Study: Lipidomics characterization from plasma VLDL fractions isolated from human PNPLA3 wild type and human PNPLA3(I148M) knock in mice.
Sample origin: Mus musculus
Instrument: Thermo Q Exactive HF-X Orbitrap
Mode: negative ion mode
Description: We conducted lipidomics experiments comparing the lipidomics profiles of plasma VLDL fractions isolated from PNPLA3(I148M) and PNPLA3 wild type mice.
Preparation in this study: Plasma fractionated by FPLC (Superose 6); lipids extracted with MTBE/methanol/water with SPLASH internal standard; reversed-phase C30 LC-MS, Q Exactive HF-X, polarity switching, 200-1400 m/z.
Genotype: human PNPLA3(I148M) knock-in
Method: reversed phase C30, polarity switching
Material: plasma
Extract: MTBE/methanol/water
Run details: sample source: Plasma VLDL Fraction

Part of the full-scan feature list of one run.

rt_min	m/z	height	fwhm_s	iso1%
5.96	251.0917	7.6e4	28	-
5.96	249.1206	7.5e4	10	-
5.96	638.8121	6.9e4	12	-
5.98	508.8690	3.6e4	8	-
5.99	248.9325	8.3e4	14	-
5.99	249.9641	7.2e4	11	-
5.99	494.8528	6.2e4	17	-
5.99	690.7837	5.9e4	7	-
5.99	414.9854	4.8e4	11	-
6.02	474.9327	4.2e4	4	-
6.04	331.9731	1.1e5	68	-
6.04	384.9490	4.2e4	5	-
6.05	247.7957	6.9e4	12	-
6.05	471.9429	3.6e4	10	-
6.11	224.8297	1.2e5	6	-
6.11	248.7297	8.3e4	17	-
6.11	424.8885	7.5e4	41	-
6.11	201.0989	4.3e4	12	-
6.11	334.0264	4.2e4	8	-
6.13	384.9484	4.0e4	6	-
6.14	301.5255	6.1e4	13	-
6.14	244.1139	4.4e4	6	-
6.14	359.1081	4.1e4	5	-
6.16	250.1594	8.3e4	33	-
6.16	236.9296	7.8e4	28	-
6.16	243.0603	6.9e4	18	-
6.16	844.9481	5.5e4	12	-
6.20	587.9065	5.5e4	10	-
6.22	576.8824	4.7e4	10	-
6.22	590.8978	4.2e4	10	-
6.23	347.8758	6.0e4	13	-
6.25	519.9194	4.2e4	4	-
6.26	249.9639	6.2e4	13	-
6.28	312.9190	4.2e4	19	-
6.29	636.8776	5.9e4	7	-
6.30	272.0508	6.9e4	17	-
6.30	540.9239	6.0e4	17	-
6.32	369.8785	6.4e4	13	-
6.33	230.0414	5.9e4	19	-
6.38	325.1845	6.9e4	9	-
6.39	248.7294	8.9e4	12	-
6.39	249.9635	5.7e4	10	-
6.39	440.8894	5.3e4	8	-
6.39	362.9414	4.9e4	5	-
6.47	249.1165	8.8e4	73	-
6.47	316.0962	8.0e4	34	-
6.50	212.9648	6.8e4	46	-
6.53	458.8948	9.7e4	102	-
6.53	250.9805	8.6e4	36	-
6.53	346.9975	7.0e4	35	-
6.54	554.8740	2.1e5	84	-
6.54	456.8981	1.3e5	62	-
6.54	540.9240	1.1e5	64	-
6.54	470.9127	8.8e4	18	-
6.56	538.9267	2.1e5	61	-
6.56	590.8979	1.3e5	18	-
6.56	466.9448	1.1e5	60	-
6.56	600.9190	8.9e4	19	-
6.56	244.1139	6.9e4	20	-
6.56	626.8543	6.7e4	5	-
6.57	538.8610	2.1e5	90	-
6.57	506.8969	2.0e5	79	-
6.57	652.8291	1.7e5	36	-
6.57	536.8642	1.7e5	80	-
6.57	550.9451	1.7e5	22	-
6.57	624.8587	1.5e5	10	-
6.57	556.8709	1.1e5	20	-
6.57	638.8127	1.1e5	17	-
6.57	249.9638	7.0e4	14	-
6.57	566.8921	6.7e4	22	-
6.59	568.8928	1.6e5	78	-
6.59	690.7837	1.2e5	21	-
6.59	844.9480	9.0e4	15	-
6.59	644.8041	8.5e4	22	-
6.59	490.8587	7.4e4	36	-
6.59	572.8221	6.9e4	27	-
6.59	534.8668	6.3e4	31	-
6.60	658.8198	1.4e5	20	-
6.60	248.7301	1.0e5	5	-
6.60	249.1158	9.5e4	8	-
6.60	219.0985	7.6e4	4	-
6.62	598.8567	5.7e4	9	-
6.63	224.8281	1.3e5	23	-
6.63	486.9518	9.6e4	9	-
6.63	670.8386	8.2e4	31	-
6.63	249.2137	7.0e4	5	-
6.65	482.9578	1.7e5	45	-
6.65	242.1765	8.5e4	52	-
6.65	623.8651	8.0e4	24	-
6.65	472.9110	7.8e4	21	-
6.65	508.8696	7.5e4	6	-
6.66	262.9895	1.0e5	18	-
6.66	494.8527	9.5e4	22	-
6.67	838.9477	6.3e4	10	-
6.69	522.9103	1.1e5	76	-
6.69	354.3022	9.5e4	6	-
6.69	334.0264	7.1e4	14	-
6.70	550.8803	1.8e5	70	-
6.70	250.1594	1.0e5	53	-
6.70	247.7957	1.0e5	111	-
6.70	619.8705	7.6e4	42	-
6.70	460.8920	7.2e4	39	-
6.72	248.8277	1.1e5	22	-
6.73	230.0415	6.5e4	13	-
6.75	668.8423	1.0e5	72	-
6.76	248.7298	1.0e5	6	-
6.76	584.8410	9.0e4	113	-
6.76	219.0984	7.5e4	24	-
6.76	212.9649	5.8e4	11	-
6.76	253.1451	5.6e4	6	-
6.79	484.9550	1.6e5	77	-
6.79	566.8927	6.3e4	6	-
6.81	634.8809	1.3e5	42	-
6.81	248.8309	1.1e5	10	-
6.81	325.1845	1.0e5	51	-
6.82	250.9804	1.4e5	13	-
6.82	236.9298	1.0e5	11	-
6.82	424.8890	7.9e4	6	-
6.82	285.9094	7.1e4	13	-
6.84	534.9316	1.2e5	91	-
6.84	574.8186	8.4e4	41	-
6.85	666.8454	9.9e4	29	-
6.85	540.8345	5.7e4	15	-
6.87	692.7814	7.7e4	4	-
6.87	372.1140	7.5e4	51	-
6.88	470.9392	1.9e5	79	-
6.88	470.9135	7.7e4	8	-
6.88	299.0981	6.3e4	4	-
6.90	540.8578	1.6e5	71	-
6.90	636.8780	1.0e5	81	-
6.90	243.0605	8.1e4	26	-
6.90	598.9225	6.7e4	9	-
6.91	224.8227	1.3e5	85	-
6.91	339.9046	7.3e4	31	-
6.91	571.8938	6.9e4	21	-
6.91	510.8843	5.2e4	5	-
6.92	508.8928	1.0e5	21	-
6.92	249.9640	1.0e5	24	-
6.92	353.9548	9.9e4	28	-
6.92	582.8831	7.2e4	14	-
6.92	362.9415	6.1e4	5	-
6.94	330.1119	9.4e4	19	-
6.94	343.1244	5.4e4	8	-
6.95	468.9420	2.0e5	160	-
6.97	249.1171	1.1e5	12	-
6.97	688.7874	1.0e5	78	-
6.97	566.8927	8.9e4	15	-
6.97	626.8556	7.3e4	27	-
6.97	590.8323	6.4e4	24	-
6.97	600.9194	6.3e4	54	-
6.97	607.8522	6.2e4	14	-
6.97	504.8779	6.0e4	35	-
6.98	372.1273	5.8e4	8	-
6.98	715.6139	4.5e4	12	-
7.00	616.8705	1.4e5	11	-
7.00	588.8355	1.2e5	85	-
7.00	514.9216	1.1e5	71	-
7.00	508.8687	5.3e4	14	-
7.01	554.9392	1.0e5	78	-
7.01	384.9485	6.2e4	24	-
7.03	201.0988	8.6e4	43	-
7.03	519.9195	6.8e4	11	-
7.03	242.1765	6.8e4	6	-
7.04	582.9092	1.5e5	36	-
7.04	334.0265	7.6e4	26	-
7.06	249.2139	6.6e4	5	-
7.06	686.7906	5.3e4	6	-
7.06	369.1029	4.7e4	8	-
7.07	249.1154	8.5e4	7	-
7.07	644.8045	7.8e4	17	-
7.09	472.9362	1.1e5	58	-
7.10	248.7299	1.0e5	8	-
7.10	249.9639	9.5e4	9	-
7.10	467.9487	6.1e4	19	-
7.15	762.6027	1.3e5	44	-
7.15	249.1192	1.1e5	56	-
7.15	623.8651	8.2e4	36	-
7.15	737.5815	7.3e4	28	-
7.15	838.9491	6.2e4	5	-
7.16	504.8780	8.0e4	23	-
7.16	299.0980	7.1e4	6	-
7.16	494.8722	5.4e4	6	-
7.17	471.9432	5.8e4	9	-
7.19	548.8829	9.5e4	53	-
7.19	727.6499	6.4e4	5	-
7.19	357.0646	5.8e4	8	-
7.21	367.1355	6.7e4	15	-
7.22	666.8460	7.1e4	10	-
7.22	230.0414	6.2e4	13	-
7.22	317.0965	6.0e4	9	-
7.22	702.8045	5.3e4	8	-
7.24	602.8539	1.2e5	87	-
7.24	227.0281	7.2e4	15	-
7.25	572.8222	7.9e4	34	-
7.25	534.8670	7.5e4	20	-
7.25	508.8687	6.9e4	7	-
7.25	650.8321	6.4e4	9	-
7.25	243.0605	6.2e4	10	-
7.25	815.6054	5.5e4	5	-
7.27	576.8829	1.2e5	58	-
7.27	343.1241	6.9e4	19	-
7.28	500.9067	1.2e5	35	-
7.28	632.8837	9.2e4	22	-
7.28	532.9310	6.3e4	7	-
7.28	474.9077	5.4e4	6	-
7.28	582.8832	4.6e4	9	-
7.29	492.8561	1.0e5	95	-
7.29	736.5864	9.7e4	42	-
7.29	542.8535	9.6e4	65	-
7.29	244.1140	8.1e4	28	-
7.29	470.9135	7.1e4	20	-
7.29	519.9195	4.9e4	11	-
7.31	224.8264	1.4e5	10	-
7.31	414.9851	7.3e4	8	-
7.31	301.5267	4.9e4	15	-
7.32	249.1156	9.8e4	12	-
7.32	249.9639	9.2e4	11	-
7.32	763.6054	7.0e4	9	-
7.32	510.8847	6.2e4	7	-
7.34	248.7300	8.8e4	21	-
7.34	506.8721	8.6e4	124	-
7.34	548.9483	7.5e4	59	-
7.36	552.9426	1.7e5	18	-
7.36	735.5828	1.6e5	38	-
7.36	642.8073	1.3e5	28	-
7.36	743.5961	9.9e4	42	-
7.36	607.8525	8.7e4	20	-
7.37	585.9098	7.2e4	42	-
7.39	490.8589	8.8e4	34	-
7.39	571.8936	8.0e4	9	-
7.39	598.9221	7.8e4	44	-
7.39	602.9161	7.1e4	14	-
7.39	587.9068	7.1e4	67	-
7.39	670.8388	6.8e4	57	-
7.40	280.0899	7.8e4	6	-
7.40	299.0979	7.3e4	7	-
7.40	294.9542	6.1e4	6	-
7.40	660.8185	5.7e4	7	-
7.40	467.9488	5.2e4	9	-
7.41	715.6143	8.0e4	6	-
7.41	686.7900	7.1e4	11	-
7.41	619.8703	5.7e4	5	-
7.41	553.8807	5.2e4	4	-
7.43	640.8103	1.7e5	61	-
7.43	248.9369	1.5e5	11	-
7.43	248.8306	1.2e5	51	-
7.43	690.7842	1.1e5	42	-
7.43	250.1594	9.5e4	51	-
7.43	242.1765	8.9e4	24	-
7.43	229.0499	8.4e4	8	-
7.43	626.8561	7.1e4	19	-
7.43	230.0414	6.1e4	6	-
7.44	586.8383	1.2e5	16	-
7.44	494.8531	6.4e4	14	-
7.44	590.8328	6.0e4	12	-
7.44	245.9890	4.9e4	6	-
7.46	793.6305	1.2e5	26	51
7.50	644.8050	8.8e4	30	-
7.50	236.9299	8.0e4	11	-
7.50	231.0484	5.9e4	29	-
7.50	508.8714	4.6e4	9	-
7.52	249.9640	9.7e4	22	-
7.53	532.9310	6.9e4	4	-
7.53	571.8934	5.8e4	4	-
7.53	657.8267	5.2e4	5	-
7.55	212.9649	8.0e4	36	-
7.56	249.0143	9.2e4	8	-
7.58	590.8324	6.0e4	4	-
7.59	330.1120	7.3e4	26	-
7.61	403.0934	5.3e4	4	-
7.62	692.7807	6.4e4	5	-
7.62	688.9580	6.1e4	11	-
7.64	262.9896	1.0e5	73	-
7.64	362.9416	7.5e4	11	-
7.64	623.8655	7.3e4	9	-
7.64	301.5254	5.9e4	28	-
7.65	666.8453	8.2e4	17	-
7.65	384.9486	7.8e4	38	-
7.66	294.9539	8.6e4	27	-
7.66	280.0898	5.6e4	8	-
7.68	230.0414	7.0e4	41	-
7.68	535.9361	6.5e4	4	-
7.69	248.9323	1.2e5	9	-
7.69	762.6023	1.2e5	22	-
7.69	486.9525	7.1e4	15	-
7.69	334.0265	6.6e4	28	-
7.69	467.9487	6.4e4	15	-
7.69	794.6333	6.2e4	6	-
7.71	248.7295	8.4e4	9	-
7.71	744.5990	6.9e4	8	-
7.72	249.9639	1.1e5	5	-
7.74	619.8704	5.7e4	12	-
7.74	494.8532	5.6e4	14	-
7.75	736.5867	8.9e4	31	-
7.75	325.1845	7.6e4	9	-
7.77	763.6049	5.7e4	15	-
7.77	534.8673	5.1e4	8	-
7.77	727.6485	4.6e4	7	-
7.78	249.1156	7.6e4	8	-
7.78	756.9462	7.5e4	10	-
7.81	644.8058	6.1e4	8	-
7.81	357.0644	6.0e4	9	-
7.83	267.0679	8.1e4	9	-
7.84	582.8819	6.5e4	14	-
7.86	219.0984	7.6e4	51	-
7.86	362.9413	6.9e4	11	-
7.87	311.1693	7.3e4	34	-
7.87	838.9489	6.7e4	30	-
7.90	317.0968	5.6e4	7	-
7.92	303.9140	1.9e5	4	-
7.92	236.9298	1.2e5	34	-
7.92	250.9805	9.4e4	73	-
7.93	600.9198	7.2e4	15	-
7.93	554.9392	6.0e4	12	-
7.94	248.7297	1.0e5	10	-
7.94	343.1242	7.6e4	71	-
7.94	231.0485	7.0e4	8	-
7.97	346.9974	9.0e4	101	-
7.97	770.9605	6.2e4	5	-
7.99	690.7837	7.4e4	26	-
7.99	632.8823	5.9e4	10	-
7.99	486.9520	4.5e4	5	-
8.00	243.0604	9.5e4	56	-
8.00	458.8947	5.8e4	18	-
8.00	467.9482	5.6e4	13	-
8.02	692.7811	5.4e4	11	-
8.02	372.1275	4.4e4	7	-
8.03	212.9649	6.6e4	12	-
8.03	443.1511	5.9e4	10	-
8.05	249.0098	1.7e5	13	-
8.05	208.0726	9.9e4	59	-
8.05	415.9251	5.8e4	7	-
8.06	249.9639	1.1e5	18	-
8.06	359.1083	8.3e4	88	-
8.06	242.1766	8.1e4	86	-
8.06	688.9587	6.3e4	11	-
8.06	456.8981	5.6e4	10	-
8.06	576.8836	5.5e4	11	-
8.06	209.1540	5.2e4	8	-
8.08	325.1847	6.3e4	8	-
8.11	554.9393	5.4e4	11	-
8.12	248.9369	1.8e5	29	-
8.12	248.8272	1.0e5	15	-
8.12	285.9094	6.8e4	5	-
8.12	245.9889	5.5e4	15	-
8.14	636.8788	6.2e4	9	-
8.14	666.8449	5.4e4	14	-
8.14	736.5861	5.3e4	10	-
8.14	483.9126	4.1e4	8	-
8.14	504.8749	4.0e4	6	-
8.17	414.9850	4.9e4	6	-
8.18	727.6488	5.2e4	7	-
8.20	508.8937	7.2e4	24	-
8.20	384.9484	7.2e4	22	-
8.20	522.9108	5.4e4	21	-
8.20	369.1029	5.4e4	9	-
8.21	330.1119	8.8e4	24	-
8.21	415.9249	7.2e4	11	-
8.21	317.0966	6.4e4	15	-
8.22	248.7295	8.4e4	9	-
8.24	247.7958	9.2e4	68	-
8.24	582.8822	7.9e4	20	-
8.24	598.9219	4.7e4	7	-
8.25	227.0280	7.8e4	5	-
8.25	534.9315	7.2e4	21	-
8.25	632.8830	7.1e4	16	-
8.25	359.1082	7.0e4	26	-
8.27	294.9539	6.4e4	10	-
8.27	208.0493	4.3e4	9	-
8.28	456.8979	7.1e4	10	-
8.30	393.9427	6.1e4	5	-
8.30	209.1541	4.6e4	5	-
8.31	466.9448	7.5e4	26	-
8.33	224.8254	8.5e4	7	-
8.33	668.8418	7.1e4	26	-
8.33	334.0263	5.1e4	11	-
8.34	505.9037	5.1e4	12	-
8.36	249.9640	9.7e4	14	-
8.36	248.7296	7.4e4	10	-
8.37	212.9790	9.6e4	110	-
8.37	299.0980	7.7e4	58	-
8.39	249.1173	1.0e5	38	-
8.39	443.1515	6.3e4	9	-
8.39	227.0280	5.2e4	6	-
8.40	294.9539	7.0e4	10	-
8.40	219.0984	7.0e4	21	-
8.42	588.8352	6.3e4	11	-
8.42	212.9648	6.2e4	37	-
8.43	249.9640	1.0e5	22	-
8.43	367.1351	7.5e4	48	-
8.43	230.0412	6.6e4	9	-
8.45	250.1594	1.0e5	145	-
8.45	602.8538	9.2e4	47	-
8.45	372.1140	8.4e4	70	-
8.45	534.9318	7.7e4	21	-
8.45	756.9451	6.8e4	37	-
8.46	383.0799	1.8e5	20	-
8.46	311.1691	7.9e4	41	-
8.46	556.8721	7.6e4	18	-
8.46	458.8946	6.5e4	6	-
